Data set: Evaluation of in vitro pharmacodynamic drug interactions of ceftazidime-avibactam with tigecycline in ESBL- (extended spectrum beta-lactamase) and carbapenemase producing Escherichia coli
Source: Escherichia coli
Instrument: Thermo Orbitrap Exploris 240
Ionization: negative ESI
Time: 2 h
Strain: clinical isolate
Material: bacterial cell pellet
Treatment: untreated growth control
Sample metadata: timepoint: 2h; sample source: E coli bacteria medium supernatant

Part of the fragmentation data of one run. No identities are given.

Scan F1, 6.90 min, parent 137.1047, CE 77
High [over 50%]: m/z 137.1048
Mid [10 to 50%]: m/z 99.9259
Low [up to 10%]: m/z 89.9181

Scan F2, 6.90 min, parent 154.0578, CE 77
High [over 50%]: m/z 47.9995
Low [up to 10%]: m/z 104.6487

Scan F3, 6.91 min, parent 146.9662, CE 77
High [over 50%]: m/z 61.9885
Low [up to 10%]: m/z 45.9935

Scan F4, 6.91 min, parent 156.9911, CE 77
High [over 50%]: m/z 59.0139
Mid [10 to 50%]: m/z 54.0304
Low [up to 10%]: m/z 111.8589

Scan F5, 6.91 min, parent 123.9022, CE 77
High [over 50%]: m/z 123.9022
Low [up to 10%]: m/z 42.4143, 48.3104, 51.0034, 94.3071

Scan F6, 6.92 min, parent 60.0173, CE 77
High [over 50%]: m/z 60.0173

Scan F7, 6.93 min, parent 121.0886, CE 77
High [over 50%]: m/z 121.0887
Low [up to 10%]: m/z 121.0589, 121.0651, 121.1114, 121.1255

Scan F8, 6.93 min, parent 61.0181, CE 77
High [over 50%]: m/z 61.0182
Low [up to 10%]: m/z 49.9842

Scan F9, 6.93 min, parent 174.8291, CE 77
High [over 50%]: m/z 174.8288
Low [up to 10%]: m/z 60.9860, 74.7273, 76.4946, 132.5760

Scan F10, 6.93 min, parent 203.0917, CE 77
High [over 50%]: m/z 121.0888
Mid [10 to 50%]: m/z 59.0140
Low [up to 10%]: m/z 69.8537, 88.2758, 111.2410, 196.0529

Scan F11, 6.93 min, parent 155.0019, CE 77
High [over 50%]: m/z 42.7024, 56.3138, 64.0500

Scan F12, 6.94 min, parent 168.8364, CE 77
High [over 50%]: m/z 168.8365
Low [up to 10%]: m/z 45.8528, 50.0857, 66.4479, 82.3832, 85.3099, 113.3978, 117.7226, 145.7677

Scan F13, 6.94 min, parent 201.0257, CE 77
High [over 50%]: m/z 59.0139
Low [up to 10%]: m/z 61.9884, 157.0361, 201.0264

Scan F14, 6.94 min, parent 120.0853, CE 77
High [over 50%]: m/z 61.9885, 120.0853
Low [up to 10%]: m/z 91.9051

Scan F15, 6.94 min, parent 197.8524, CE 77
High [over 50%]: m/z 61.9885
Mid [10 to 50%]: m/z 116.0720
Low [up to 10%]: m/z 45.9936, 51.9912, 83.0287, 131.0909

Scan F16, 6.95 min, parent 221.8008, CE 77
High [over 50%]: m/z 123.9023
Low [up to 10%]: m/z 66.3283, 67.0507, 67.1797, 81.1512, 131.5572, 132.5426, 134.4929, 221.7988

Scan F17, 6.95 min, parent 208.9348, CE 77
High [over 50%]: m/z 51.5442, 69.3882, 91.7289, 105.4760

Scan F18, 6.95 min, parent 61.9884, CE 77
High [over 50%]: m/z 61.9885
Low [up to 10%]: m/z 45.9935

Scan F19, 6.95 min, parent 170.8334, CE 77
High [over 50%]: m/z 170.8335
Low [up to 10%]: m/z 123.9801, 127.0763

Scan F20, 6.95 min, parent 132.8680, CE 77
High [over 50%]: m/z 132.8680
Low [up to 10%]: m/z 57.0347, 65.0144, 97.9308

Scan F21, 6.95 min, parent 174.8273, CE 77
High [over 50%]: m/z 174.8287
Low [up to 10%]: m/z 40.5685, 77.4292, 90.3328, 95.2724, 99.9352, 127.5712

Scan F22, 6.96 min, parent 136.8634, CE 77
High [over 50%]: m/z 136.8631
Mid [10 to 50%]: m/z 99.9258

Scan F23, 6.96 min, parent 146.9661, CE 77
High [over 50%]: m/z 61.9885
Low [up to 10%]: m/z 45.9935

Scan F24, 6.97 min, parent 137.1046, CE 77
High [over 50%]: m/z 137.1047
Low [up to 10%]: m/z 71.0191, 99.9262

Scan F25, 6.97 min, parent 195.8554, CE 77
High [over 50%]: m/z 61.9885
Low [up to 10%]: m/z 52.6427, 62.0693, 119.6161, 192.6998

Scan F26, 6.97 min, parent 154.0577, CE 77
High [over 50%]: m/z 47.9995
Low [up to 10%]: m/z 54.0357, 57.0875, 96.0900, 112.9380

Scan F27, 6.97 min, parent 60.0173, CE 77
High [over 50%]: m/z 60.0173

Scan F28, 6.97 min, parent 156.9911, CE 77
High [over 50%]: m/z 59.0139

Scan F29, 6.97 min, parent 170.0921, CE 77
High [over 50%]: m/z 72.0093, 153.0660, 170.0918
Mid [10 to 50%]: m/z 84.8893

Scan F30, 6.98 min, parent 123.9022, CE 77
High [over 50%]: m/z 123.9024
Low [up to 10%]: m/z 41.0146, 73.8843, 94.0300
